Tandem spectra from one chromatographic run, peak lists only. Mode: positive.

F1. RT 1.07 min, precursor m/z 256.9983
|ProductMz|Relative|
|-----|-----|
|239.033|9|
|211.929|10|
|210.977|8|
|196.954|20|
|187.187|8|
|180.945|16|
|178.944|100|
|162.975|10|
|160.947|8|
|151.923|8|
|150.948|9|
|148.955|9|
|144.062|8|
|136.946|9|
|134.956|21|
|132.936|8|
|121.041|9|
|97.060|9|

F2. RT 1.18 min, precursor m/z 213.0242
|ProductMz|Relative|
|-----|-----|
|201.122|10|
|197.119|9|
|178.005|9|
|176.008|30|
|174.015|8|
|151.928|8|
|147.005|8|
|146.005|61|
|137.999|16|
|137.046|9|
|137.000|100|
|136.934|8|
|135.057|7|
|116.004|13|
|106.998|42|
|97.993|11|
|95.084|9|
|68.954|7|

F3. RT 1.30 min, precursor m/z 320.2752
|ProductMz|Relative|
|-----|-----|
|283.154|3|
|244.974|4|
|243.962|3|
|242.982|6|
|241.987|7|
|241.943|3|
|240.987|64|
|240.954|4|
|240.003|3|
|239.975|4|
|197.020|3|
|180.984|21|
|163.975|11|
|162.973|100|
|135.071|3|
|118.981|3|
|75.921|3|
|71.934|3|

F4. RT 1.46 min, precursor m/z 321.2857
|ProductMz|Relative|
|-----|-----|
|319.218|10|
|301.228|10|
|259.000|11|
|248.117|8|
|242.986|24|
|240.987|51|
|223.057|9|
|194.053|10|
|183.961|9|
|180.983|26|
|166.965|18|
|164.968|22|
|163.974|20|
|162.974|100|
|156.101|10|
|102.003|8|
|93.072|9|
|56.064|9|

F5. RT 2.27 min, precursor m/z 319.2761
|ProductMz|Relative|
|-----|-----|
|317.211|11|
|242.984|6|
|241.992|4|
|240.987|34|
|206.971|5|
|199.006|6|
|180.985|7|
|179.973|6|
|171.962|6|
|166.985|6|
|164.973|8|
|162.973|100|
|136.924|7|
|134.977|6|
|118.987|7|

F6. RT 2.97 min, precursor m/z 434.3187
|ProductMz|Relative|
|-----|-----|
|432.242|46|
|432.059|40|
|431.348|36|
|431.237|100|
|376.248|35|
|372.240|51|
|354.983|36|
|353.107|35|
|351.068|39|
|316.127|39|
|307.951|44|
|297.035|36|
|279.140|41|
|267.167|39|
|239.087|40|
|236.044|40|
|235.136|38|
|119.084|41|

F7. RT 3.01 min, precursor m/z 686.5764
|ProductMz|Relative|
|-----|-----|
|628.410|45|
|533.634|43|
|524.192|44|
|395.107|47|
|371.096|45|
|352.220|60|
|341.277|48|
|341.182|44|
|308.135|41|
|300.186|52|
|287.171|49|
|256.198|45|
|239.145|44|
|182.174|44|
|181.152|48|
|164.071|44|
|131.091|47|
|114.127|100|

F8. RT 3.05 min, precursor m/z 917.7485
|ProductMz|Relative|
|-----|-----|
|892.044|13|
|516.275|14|
|512.350|30|
|511.347|61|
|372.231|16|
|371.236|23|
|370.275|15|
|369.275|100|
|354.204|14|
|352.224|54|
|347.345|13|
|342.283|19|
|341.278|43|
|192.086|15|
|160.134|21|
|115.083|18|
|114.127|78|
|98.060|21|

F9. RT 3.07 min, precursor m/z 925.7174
|ProductMz|Relative|
|-----|-----|
|923.012|34|
|922.004|100|
|914.328|14|
|789.978|16|
|784.449|15|
|755.189|11|
|693.685|11|
|607.290|10|
|569.298|10|
|568.386|10|
|557.211|10|
|471.773|10|
|471.241|11|
|467.337|10|
|449.230|10|
|431.187|12|
|187.061|12|
|104.106|9|

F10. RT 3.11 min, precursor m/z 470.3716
|ProductMz|Relative|
|-----|-----|
|451.791|28|
|450.813|22|
|439.250|23|
|436.210|22|
|429.261|26|
|421.254|22|
|403.225|27|
|389.699|22|
|384.222|26|
|355.688|27|
|353.215|21|
|325.243|25|
|323.938|23|
|261.147|24|
|224.076|22|
|160.130|55|
|134.097|68|
|114.126|100|

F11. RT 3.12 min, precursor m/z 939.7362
|ProductMz|Relative|
|-----|-----|
|936.412|36|
|890.826|34|
|845.596|34|
|800.478|45|
|799.467|45|
|798.476|64|
|709.043|37|
|684.345|31|
|684.121|32|
|643.310|34|
|643.108|40|
|576.356|31|
|523.296|32|
|363.097|39|
|284.070|31|
|223.085|31|
|183.065|31|
|114.129|100|

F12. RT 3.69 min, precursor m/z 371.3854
|ProductMz|Relative|
|-----|-----|
|369.170|4|
|362.691|5|
|310.950|4|
|301.050|6|
|296.304|4|
|293.198|4|
|291.021|5|
|270.265|5|
|269.263|20|
|268.263|100|
|258.135|5|
|207.013|5|
|189.124|5|
|176.102|4|
|154.941|4|
|150.807|5|
|148.046|5|
|129.053|5|

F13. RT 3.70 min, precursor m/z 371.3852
|ProductMz|Relative|
|-----|-----|
|269.266|21|
|268.263|100|
|214.913|2|

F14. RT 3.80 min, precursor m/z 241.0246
|ProductMz|Relative|
|-----|-----|
|239.158|16|
|211.111|5|
|205.159|6|
|199.065|5|
|198.998|5|
|186.935|5|
|180.983|26|
|174.011|4|
|166.965|5|
|164.970|11|
|163.992|6|
|163.033|5|
|162.973|100|
|151.106|4|
|137.001|5|
|132.099|12|
|122.992|4|
|113.058|4|

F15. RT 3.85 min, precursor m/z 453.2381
|ProductMz|Relative|
|-----|-----|
|451.248|69|
|450.247|83|
|435.232|100|
|386.066|76|
|374.151|72|
|374.078|78|
|372.152|76|
|364.946|96|
|355.039|89|
|352.684|83|
|343.200|80|
|343.115|96|
|274.981|89|
|261.108|87|
|221.874|76|
|211.137|91|
|206.007|69|
|147.125|70|

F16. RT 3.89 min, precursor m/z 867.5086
|ProductMz|Relative|
|-----|-----|
|808.592|2|
|805.296|3|
|764.548|3|
|723.926|3|
|683.893|3|
|627.145|2|
|593.272|2|
|457.165|3|
|455.173|11|
|454.169|29|
|453.168|100|
|438.193|2|
|437.223|3|
|400.195|3|
|379.982|3|
|354.368|4|
|311.060|3|
|226.945|2|

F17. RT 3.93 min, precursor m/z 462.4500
|ProductMz|Relative|
|-----|-----|
|453.678|54|
|430.354|92|
|400.207|52|
|397.655|52|
|392.884|61|
|377.140|76|
|336.249|61|
|296.853|67|
|287.026|51|
|260.164|52|
|246.966|61|
|240.980|55|
|237.160|83|
|236.149|100|
|200.075|57|
|156.008|58|
|144.100|55|
|103.054|55|

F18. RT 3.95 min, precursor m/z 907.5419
|ProductMz|Relative|
|-----|-----|
|889.378|51|
|851.578|45|
|815.748|47|
|778.357|92|
|770.689|47|
|753.489|45|
|749.136|45|
|689.322|45|
|671.659|56|
|593.242|51|
|576.141|100|
|575.142|76|
|553.229|56|
|546.129|49|
|545.139|45|
|529.299|47|
|361.056|44|
|244.134|45|

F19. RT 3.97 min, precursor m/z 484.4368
|ProductMz|Relative|
|-----|-----|
|454.670|7|
|426.055|9|
|420.176|8|
|410.328|7|
|406.237|7|
|398.295|38|
|397.291|100|
|382.302|10|
|381.352|7|
|381.302|22|
|376.089|7|
|328.878|7|
|284.909|7|
|270.913|7|
|258.958|7|
|194.204|7|
|164.117|7|
|103.052|8|

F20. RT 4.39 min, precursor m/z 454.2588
|ProductMz|Relative|
|-----|-----|
|433.142|96|
|432.175|56|
|431.184|93|
|428.679|62|
|426.038|55|
|419.055|58|
|417.224|58|
|390.661|61|
|380.168|79|
|374.046|100|
|343.138|91|
|324.651|69|
|294.956|58|
|290.024|71|
|254.107|67|
|250.059|58|
|230.968|63|
|132.998|62|

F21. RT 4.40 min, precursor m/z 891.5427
|ProductMz|Relative|
|-----|-----|
|830.398|35|
|765.125|31|
|764.370|34|
|762.357|100|
|716.357|83|
|713.713|38|
|597.271|41|
|571.283|46|
|570.284|42|
|559.151|53|
|541.298|33|
|529.139|41|
|514.234|45|
|511.076|29|
|430.152|39|
|430.105|73|
|356.066|35|
|132.987|33|

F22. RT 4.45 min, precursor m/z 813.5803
|ProductMz|Relative|
|-----|-----|
|770.463|75|
|734.680|87|
|728.387|66|
|714.155|100|
|704.276|70|
|679.372|82|
|655.746|67|
|647.359|74|
|635.224|69|
|611.131|67|
|602.332|67|
|547.902|75|
|505.495|77|
|473.144|74|
|461.148|66|
|391.185|79|
|289.147|66|
|178.117|66|

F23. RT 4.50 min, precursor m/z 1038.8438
|ProductMz|Relative|
|-----|-----|
|1000.307|8|
|886.721|9|
|816.531|10|
|815.521|33|
|636.373|9|
|609.455|8|
|574.383|7|
|511.297|9|
|510.285|7|
|429.694|8|
|287.224|9|
|226.948|8|
|225.166|13|
|224.165|100|
|224.039|9|
|182.113|9|
|121.108|8|
|88.052|8|

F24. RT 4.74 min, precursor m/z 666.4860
|ProductMz|Relative|
|-----|-----|
|664.233|73|
|617.202|80|
|601.251|100|
|567.310|87|
|563.316|69|
|540.317|69|
|529.290|67|
|505.267|67|
|481.334|97|
|463.252|67|
|447.265|81|
|418.811|69|
|386.159|67|
|372.881|70|
|361.143|67|
|357.150|100|
|226.948|80|
|150.998|77|

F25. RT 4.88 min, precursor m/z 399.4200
|ProductMz|Relative|
|-----|-----|
|397.247|6|
|397.013|5|
|391.792|6|
|382.150|6|
|359.142|8|
|358.151|13|
|357.148|50|
|330.935|5|
|320.224|6|
|298.310|7|
|297.298|14|
|296.294|100|
|287.134|5|
|250.079|6|
|177.020|6|
|158.996|5|
|145.031|5|
|107.087|5|

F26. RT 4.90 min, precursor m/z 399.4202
|ProductMz|Relative|
|-----|-----|
|397.195|6|
|358.148|3|
|357.146|14|
|298.301|4|
|297.298|23|
|296.295|100|

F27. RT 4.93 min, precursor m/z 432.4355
|ProductMz|Relative|
|-----|-----|
|430.198|26|
|428.173|30|
|423.161|29|
|410.163|52|
|405.160|33|
|404.670|25|
|399.169|32|
|398.676|25|
|390.336|30|
|387.150|40|
|376.228|27|
|370.143|34|
|369.139|47|
|357.151|44|
|351.129|100|
|347.212|31|
|226.944|38|
|131.078|25|

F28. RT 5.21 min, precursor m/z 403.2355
|ProductMz|Relative|
|-----|-----|
|396.220|29|
|367.888|26|
|345.908|27|
|342.220|23|
|335.152|24|
|334.089|27|
|332.147|21|
|331.150|25|
|324.189|22|
|256.916|24|
|254.996|21|
|217.239|23|
|214.928|23|
|198.948|23|
|177.091|100|
|162.072|20|
|129.986|29|
|80.971|23|

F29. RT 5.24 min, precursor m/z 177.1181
|ProductMz|Relative|
|-----|-----|
|162.067|100|
|161.062|25|
|159.080|76|
|155.055|30|
|147.043|41|
|145.063|40|
|144.056|75|
|130.041|23|
|128.060|33|
|127.056|27|
|121.063|33|
|119.049|25|
|117.067|26|
|116.061|33|
|115.053|39|
|107.058|23|
|101.004|35|
|100.074|21|

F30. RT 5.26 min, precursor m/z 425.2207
|ProductMz|Relative|
|-----|-----|
|423.156|13|
|403.146|14|
|395.187|14|
|378.691|15|
|374.070|13|
|357.153|30|
|354.141|19|
|353.131|100|
|350.902|16|
|300.926|13|
|240.067|26|
|239.064|63|
|224.038|20|
|222.067|14|
|195.073|20|
|177.114|18|
|177.090|15|
|142.112|15|

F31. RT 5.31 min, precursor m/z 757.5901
|ProductMz|Relative|
|-----|-----|
|729.193|49|
|694.345|50|
|690.904|49|
|662.065|47|
|643.921|61|
|630.953|49|
|620.251|48|
|618.201|53|
|615.058|51|
|553.300|51|
|542.961|59|
|460.981|48|
|434.144|59|
|425.148|47|
|399.037|63|
|332.156|59|
|177.092|100|
|143.029|52|

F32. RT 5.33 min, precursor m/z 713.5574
|ProductMz|Relative|
|-----|-----|
|711.796|59|
|711.482|100|
|708.237|49|
|695.387|58|
|639.369|55|
|636.881|56|
|635.831|56|
|628.466|51|
|619.810|54|
|582.214|53|
|513.283|54|
|500.790|54|
|468.928|59|
|437.768|52|
|387.347|53|
|259.131|55|
|226.949|53|
|103.036|58|

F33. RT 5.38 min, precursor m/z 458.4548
|ProductMz|Relative|
|-----|-----|
|456.349|73|
|456.136|76|
|441.202|70|
|423.288|83|
|407.157|70|
|397.235|73|
|378.766|75|
|377.902|75|
|361.791|78|
|307.951|100|
|300.050|78|
|247.176|73|
|177.097|78|
|131.069|76|
|130.082|67|
|123.074|75|
|120.053|81|
|101.006|83|

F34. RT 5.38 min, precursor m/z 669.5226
|ProductMz|Relative|
|-----|-----|
|667.378|100|
|587.290|84|
|569.189|67|
|558.773|75|
|534.864|69|
|508.727|67|
|497.124|71|
|465.089|77|
|438.856|74|
|420.231|67|
|405.196|72|
|399.185|69|
|378.193|69|
|301.255|77|
|237.146|71|
|229.947|85|
|142.939|72|
|136.973|71|

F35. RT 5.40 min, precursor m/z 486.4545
|ProductMz|Relative|
|-----|-----|
|484.369|16|
|483.390|40|
|483.362|21|
|442.197|17|
|423.132|17|
|419.177|21|
|418.877|14|
|408.169|17|
|406.168|16|
|383.159|23|
|325.274|15|
|314.273|23|
|313.273|54|
|262.922|14|
|237.152|21|
|236.149|100|
|135.119|15|
|105.134|17|

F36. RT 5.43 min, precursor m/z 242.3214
|ProductMz|Relative|
|-----|-----|
|240.266|45|
|218.087|35|
|200.123|41|
|199.069|40|
|197.189|47|
|192.081|41|
|180.989|32|
|170.951|40|
|167.068|32|
|164.972|37|
|162.973|100|
|162.135|38|
|150.989|40|
|148.963|43|
|143.058|41|
|141.161|40|
|134.982|32|
|97.965|36|

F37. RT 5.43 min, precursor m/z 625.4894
|ProductMz|Relative|
|-----|-----|
|623.378|79|
|622.584|74|
|622.266|67|
|583.264|98|
|531.418|66|
|527.247|77|
|495.120|70|
|489.336|79|
|461.114|80|
|431.206|84|
|416.965|66|
|386.872|100|
|351.128|84|
|349.065|75|
|289.121|89|
|288.931|80|
|169.031|75|
|111.044|97|

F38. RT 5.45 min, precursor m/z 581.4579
|ProductMz|Relative|
|-----|-----|
|579.345|74|
|579.286|100|
|570.191|78|
|543.611|63|
|537.269|66|
|500.545|62|
|493.098|62|
|492.771|62|
|483.660|74|
|470.261|92|
|458.298|86|
|444.283|63|
|438.288|69|
|372.167|62|
|371.235|63|
|279.297|66|
|269.033|75|
|229.055|63|

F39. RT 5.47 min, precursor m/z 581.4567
|ProductMz|Relative|
|-----|-----|
|561.275|93|
|520.205|82|
|503.189|79|
|453.699|82|
|389.196|79|
|373.043|93|
|371.171|79|
|362.919|75|
|337.290|91|
|311.200|86|
|306.186|84|
|265.254|86|
|253.185|75|
|232.101|81|
|164.156|100|
|159.138|77|
|156.952|75|
|128.951|81|

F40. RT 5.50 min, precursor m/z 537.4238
|ProductMz|Relative|
|-----|-----|
|537.426|49|
|519.484|48|
|504.333|48|
|498.322|53|
|463.167|55|
|425.226|49|
|420.022|48|
|413.158|49|
|375.325|95|
|374.325|100|
|365.148|48|
|316.308|46|
|303.140|43|
|287.148|44|
|254.923|44|
|230.032|46|
|210.014|46|
|132.103|56|

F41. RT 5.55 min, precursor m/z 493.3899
|ProductMz|Relative|
|-----|-----|
|490.411|88|
|486.816|65|
|442.192|94|
|423.750|83|
|421.222|84|
|421.107|100|
|419.180|65|
|410.206|68|
|369.144|68|
|357.172|65|
|354.885|70|
|304.159|68|
|294.676|81|
|288.920|70|
|184.097|86|
|171.057|64|
|159.116|64|
|140.961|78|

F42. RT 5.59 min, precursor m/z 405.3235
|ProductMz|Relative|
|-----|-----|
|403.226|38|
|403.173|100|
|387.161|20|
|383.171|29|
|367.193|22|
|366.161|21|
|365.160|19|
|340.668|19|
|331.151|21|
|323.154|31|
|318.655|23|
|306.061|24|
|230.161|30|
|201.121|21|
|199.012|27|
|185.049|21|
|178.091|21|
|117.065|21|

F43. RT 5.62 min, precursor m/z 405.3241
|ProductMz|Relative|
|-----|-----|
|403.265|14|
|403.171|100|
|386.179|14|
|383.160|23|
|374.074|13|
|368.723|14|
|365.140|14|
|362.441|15|
|350.877|15|
|339.156|13|
|325.160|13|
|310.930|18|
|264.217|15|
|236.065|12|
|217.145|15|
|155.013|14|
|149.097|19|
|132.987|14|

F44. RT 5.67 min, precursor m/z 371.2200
|ProductMz|Relative|
|-----|-----|
|369.279|31|
|355.057|33|
|347.204|36|
|345.201|35|
|328.202|98|
|327.196|100|
|312.170|37|
|310.947|33|
|269.050|38|
|260.957|33|
|253.251|35|
|252.084|33|
|250.907|40|
|242.028|34|
|158.928|30|
|151.111|34|
|147.114|39|
|108.051|37|

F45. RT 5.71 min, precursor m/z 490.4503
|ProductMz|Relative|
|-----|-----|
|465.214|32|
|444.194|22|
|442.191|55|
|425.178|22|
|424.179|97|
|419.177|64|
|408.176|27|
|407.167|46|
|406.171|100|
|402.173|27|
|401.168|95|
|396.216|22|
|385.156|26|
|384.158|24|
|383.155|97|
|371.166|21|
|367.147|25|
|365.144|91|

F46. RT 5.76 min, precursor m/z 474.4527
|ProductMz|Relative|
|-----|-----|
|472.414|10|
|467.654|8|
|457.361|17|
|456.364|24|
|451.147|12|
|439.156|8|
|434.842|9|
|433.121|10|
|408.214|10|
|396.078|8|
|366.153|8|
|352.102|9|
|343.975|10|
|241.997|9|
|237.156|27|
|236.150|100|
|232.951|9|
|152.858|8|

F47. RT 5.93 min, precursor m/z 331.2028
|ProductMz|Relative|
|-----|-----|
|331.203|77|
|329.243|72|
|329.205|59|
|329.120|81|
|329.077|68|
|328.705|96|
|321.853|68|
|313.289|79|
|284.302|72|
|273.126|87|
|253.948|70|
|225.156|74|
|221.113|96|
|197.018|68|
|181.086|100|
|177.088|70|

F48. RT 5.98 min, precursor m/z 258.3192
|ProductMz|Relative|
|-----|-----|
|256.297|100|
|256.180|29|
|219.925|37|
|207.173|28|
|206.127|38|
|195.983|27|
|191.098|22|
|179.966|34|
|177.115|29|
|175.113|30|
|162.971|42|
|161.133|29|
|128.092|26|
|114.053|28|

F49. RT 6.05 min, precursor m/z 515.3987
|ProductMz|Relative|
|-----|-----|
|513.429|76|
|513.294|79|
|509.211|65|
|507.260|82|
|494.154|74|
|493.151|82|
|477.191|83|
|463.218|83|
|457.161|100|
|433.021|83|
|425.821|65|
|425.673|83|
|380.098|80|
|367.155|64|
|356.153|70|
|350.881|65|
|251.178|70|
|214.937|71|

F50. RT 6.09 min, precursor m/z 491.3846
|ProductMz|Relative|
|-----|-----|
|464.770|39|
|453.157|35|
|442.191|63|
|427.029|36|
|424.187|64|
|423.201|32|
|406.174|50|
|402.173|59|
|401.162|37|
|384.156|36|
|383.152|100|
|371.168|36|
|367.143|44|
|366.151|76|
|365.147|60|
|248.122|32|
|226.147|32|
|113.136|38|

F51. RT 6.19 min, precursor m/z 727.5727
|ProductMz|Relative|
|-----|-----|
|630.464|64|
|539.097|84|
|530.853|63|
|522.186|98|
|486.167|70|
|481.352|61|
|441.289|69|
|385.042|63|
|337.111|64|
|313.275|67|
|228.131|61|
|225.073|83|
|210.176|69|
|209.118|72|
|192.001|100|
|187.077|63|
|184.079|64|
|149.095|70|

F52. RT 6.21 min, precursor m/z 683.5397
|ProductMz|Relative|
|-----|-----|
|681.341|71|
|680.418|96|
|665.495|63|
|662.316|75|
|660.438|88|
|623.110|100|
|577.264|60|
|564.025|85|
|506.686|60|
|459.687|66|
|420.238|63|
|416.985|60|
|380.320|71|
|361.200|74|
|342.223|65|
|282.897|65|
|250.220|65|
|128.067|66|

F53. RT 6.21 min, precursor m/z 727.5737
|ProductMz|Relative|
|-----|-----|
|708.291|49|
|678.242|60|
|622.732|50|
|599.732|57|
|500.853|55|
|500.309|50|
|444.216|50|
|419.179|55|
|380.327|63|
|301.116|49|
|288.153|49|
|287.188|50|
|245.134|100|
|235.060|51|
|199.094|49|
|164.927|56|
|146.976|51|
|125.096|50|

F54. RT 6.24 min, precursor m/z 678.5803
|ProductMz|Relative|
|-----|-----|
|666.379|52|
|661.454|43|
|602.982|45|
|565.799|41|
|501.009|55|
|450.040|44|
|400.713|46|
|376.109|53|
|368.858|67|
|331.047|47|
|327.281|45|
|247.201|100|
|229.938|44|
|228.137|49|
|206.027|43|
|184.071|50|
|123.070|69|
|121.058|42|

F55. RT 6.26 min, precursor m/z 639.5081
|ProductMz|Relative|
|-----|-----|
|636.460|63|
|636.312|76|
|614.773|69|
|597.250|65|
|581.284|63|
|558.764|73|
|553.295|100|
|478.924|76|
|461.350|68|
|420.941|75|
|331.073|68|
|310.218|62|
|287.145|65|
|277.150|62|
|213.117|65|
|184.076|65|
|172.067|66|
|114.131|73|

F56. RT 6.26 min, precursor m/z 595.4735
|ProductMz|Relative|
|-----|-----|
|592.446|48|
|591.331|56|
|589.146|46|
|582.676|48|
|563.024|53|
|558.204|47|
|519.194|54|
|509.273|100|
|496.237|62|
|376.287|51|
|371.331|51|
|358.147|58|
|309.157|46|
|265.251|45|
|230.114|45|
|214.121|51|
|179.121|52|
|169.044|46|

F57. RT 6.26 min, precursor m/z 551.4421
|ProductMz|Relative|
|-----|-----|
|534.358|61|
|528.024|93|
|501.277|66|
|486.361|84|
|479.246|61|
|465.245|61|
|425.202|100|
|394.883|66|
|381.276|67|
|311.211|75|
|259.850|73|
|243.116|81|
|231.114|66|
|217.069|61|
|195.007|82|
|187.088|67|
|185.071|63|
|155.098|63|

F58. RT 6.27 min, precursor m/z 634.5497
|ProductMz|Relative|
|-----|-----|
|617.427|100|
|547.359|57|
|495.346|54|
|442.830|56|
|404.815|60|
|362.927|58|
|348.214|54|
|335.261|62|
|307.264|67|
|287.148|64|
|247.203|58|
|206.159|56|
|199.091|69|
|159.968|58|
|158.966|58|
|147.080|58|
|133.082|61|
|131.064|57|

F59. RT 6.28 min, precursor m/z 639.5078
|ProductMz|Relative|
|-----|-----|
|637.455|66|
|634.455|77|
|620.724|68|
|556.353|74|
|553.298|72|
|547.796|88|
|525.170|100|
|488.193|78|
|478.319|69|
|403.183|68|
|289.138|69|
|279.172|66|
|270.178|71|
|221.025|77|
|185.080|78|
|178.089|69|
|176.153|68|
|171.061|68|

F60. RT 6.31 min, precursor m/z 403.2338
|ProductMz|Relative|
|-----|-----|
|401.176|80|
|400.331|80|
|380.689|73|
|377.817|73|
|360.165|93|
|331.156|96|
|328.222|79|
|322.039|79|
|307.071|73|
|293.206|82|
|283.263|84|
|265.115|100|
|256.907|82|
|225.084|86|
|223.106|98|
|211.954|77|
|189.157|88|
|114.057|73|

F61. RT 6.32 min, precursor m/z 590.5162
|ProductMz|Relative|
|-----|-----|
|587.359|48|
|583.877|45|
|574.398|55|
|573.400|100|
|529.370|59|
|471.807|49|
|407.321|45|
|384.230|44|
|370.878|53|
|360.886|47|
|341.223|48|
|310.313|46|
|262.032|46|
|209.118|54|
|196.176|44|
|177.126|51|
|142.060|80|
|133.086|44|

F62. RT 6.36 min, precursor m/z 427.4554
|ProductMz|Relative|
|-----|-----|
|425.747|2|
|385.175|3|
|369.133|2|
|364.164|2|
|361.170|2|
|360.663|2|
|350.907|2|
|326.331|4|
|325.329|38|
|324.327|100|
|318.655|2|
|290.985|2|
|166.998|2|
|155.092|2|
|153.057|2|
|114.110|2|

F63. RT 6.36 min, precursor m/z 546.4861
|ProductMz|Relative|
|-----|-----|
|544.619|41|
|529.419|48|
|529.367|100|
|499.487|58|
|422.673|40|
|367.330|40|
|347.186|55|
|296.058|39|
|289.926|42|
|249.154|44|
|242.924|50|
|237.005|52|
|215.086|42|
|214.910|54|
|199.097|42|
|191.177|43|
|165.090|43|
|159.081|43|

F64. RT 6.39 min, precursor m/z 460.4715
|ProductMz|Relative|
|-----|-----|
|443.315|69|
|421.128|66|
|392.285|85|
|383.162|90|
|377.194|100|
|351.187|76|
|316.273|81|
|316.191|76|
|300.140|81|
|218.137|69|
|215.036|64|
|199.098|89|
|188.998|66|
|144.097|85|
|129.984|66|
|125.954|76|
|115.082|85|
|97.098|79|

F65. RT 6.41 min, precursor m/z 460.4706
|ProductMz|Relative|
|-----|-----|
|428.281|46|
|421.014|52|
|403.219|65|
|398.195|60|
|396.977|59|
|381.163|49|
|315.177|45|
|304.878|49|
|299.310|64|
|273.113|48|
|251.125|45|
|219.095|67|
|186.088|53|
|180.083|57|
|154.085|55|
|144.102|54|
|142.057|100|
|109.098|51|

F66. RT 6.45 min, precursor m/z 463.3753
|ProductMz|Relative|
|-----|-----|
|461.403|69|
|460.400|100|
|445.761|4|
|440.228|4|
|433.237|3|
|420.190|9|
|413.688|4|
|392.218|4|
|390.352|4|
|379.165|3|
|378.191|5|
|377.187|6|
|347.201|3|
|283.132|3|
|242.983|4|
|186.091|4|
|164.924|4|
|127.033|3|

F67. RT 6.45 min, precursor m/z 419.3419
|ProductMz|Relative|
|-----|-----|
|415.199|61|
|402.177|64|
|386.285|59|
|379.161|57|
|376.874|67|
|356.680|59|
|347.190|61|
|344.141|57|
|341.209|56|
|293.126|63|
|276.150|100|
|263.071|63|
|253.182|54|
|177.131|63|
|146.978|60|
|142.057|61|
|131.927|61|
|123.123|54|

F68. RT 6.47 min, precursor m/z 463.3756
|ProductMz|Relative|
|-----|-----|
|463.377|14|
|461.403|100|
|460.398|79|
|456.234|8|
|440.154|7|
|433.185|7|
|419.187|9|
|397.181|8|
|385.169|9|
|380.165|10|
|379.162|8|
|377.202|9|
|365.150|7|
|337.163|8|
|300.212|7|
|288.921|7|
|220.939|9|
|127.031|9|

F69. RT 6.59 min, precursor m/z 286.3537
|ProductMz|Relative|
|-----|-----|
|284.335|100|
|284.300|43|
|274.760|55|
|272.942|43|
|269.194|37|
|268.264|60|
|265.173|40|
|250.170|36|
|244.262|43|
|241.134|53|
|228.116|44|
|215.080|44|
|182.188|33|
|179.963|37|
|162.974|51|
|160.124|44|
|145.019|44|
|119.082|38|

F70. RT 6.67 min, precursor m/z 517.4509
|ProductMz|Relative|
|-----|-----|
|515.418|50|
|514.410|100|
|498.474|36|
|467.693|42|
|466.721|48|
|464.218|46|
|441.286|37|
|421.272|42|
|386.184|35|
|385.199|36|
|377.845|35|
|328.219|35|
|327.228|36|
|238.159|40|
|236.157|66|
|235.238|35|
|235.126|37|
|201.104|36|

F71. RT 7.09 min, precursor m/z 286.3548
|ProductMz|Relative|
|-----|-----|
|284.328|100|
|268.315|23|
|254.040|21|
|252.112|31|
|247.166|32|
|243.038|21|
|218.916|28|
|207.182|21|
|207.096|22|
|204.188|25|
|173.130|23|
|169.199|25|
|167.059|31|
|159.113|23|
|154.941|22|
|152.189|22|
|95.097|28|
|90.116|27|

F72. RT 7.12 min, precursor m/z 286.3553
|ProductMz|Relative|
|-----|-----|
|284.332|100|
|284.296|18|
|284.217|19|
|269.293|17|
|268.297|18|
|260.789|15|
|249.175|20|
|247.930|22|
|245.884|16|
|239.193|19|
|217.185|16|
|212.141|27|
|211.070|15|
|209.117|15|
|188.984|17|
|181.182|17|
|165.161|23|
|107.043|18|

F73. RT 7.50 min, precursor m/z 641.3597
|ProductMz|Relative|
|-----|-----|
|639.420|51|
|639.396|39|
|639.289|47|
|638.117|40|
|611.278|39|
|577.001|39|
|568.236|76|
|541.230|100|
|540.230|43|
|520.305|40|
|506.244|39|
|495.215|39|
|468.212|57|
|453.205|47|
|435.219|44|
|276.114|44|
|181.094|46|
|137.059|39|

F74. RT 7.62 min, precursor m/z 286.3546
|ProductMz|Relative|
|-----|-----|
|284.333|38|
|284.296|100|
|269.109|31|
|268.304|33|
|266.926|28|
|263.197|28|
|253.229|31|
|247.048|39|
|233.230|28|
|229.215|37|
|220.943|32|
|217.122|28|
|214.916|35|
|169.189|34|
|150.134|32|
|150.054|30|
|120.946|28|
|111.116|30|

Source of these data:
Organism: Cyanobacteria
Instrument: maXis
Preparation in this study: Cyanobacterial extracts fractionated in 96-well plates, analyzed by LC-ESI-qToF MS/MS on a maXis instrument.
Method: LC-ESI-qToF MS/MS, maXis
Project: Cyanobacteria
MassIVE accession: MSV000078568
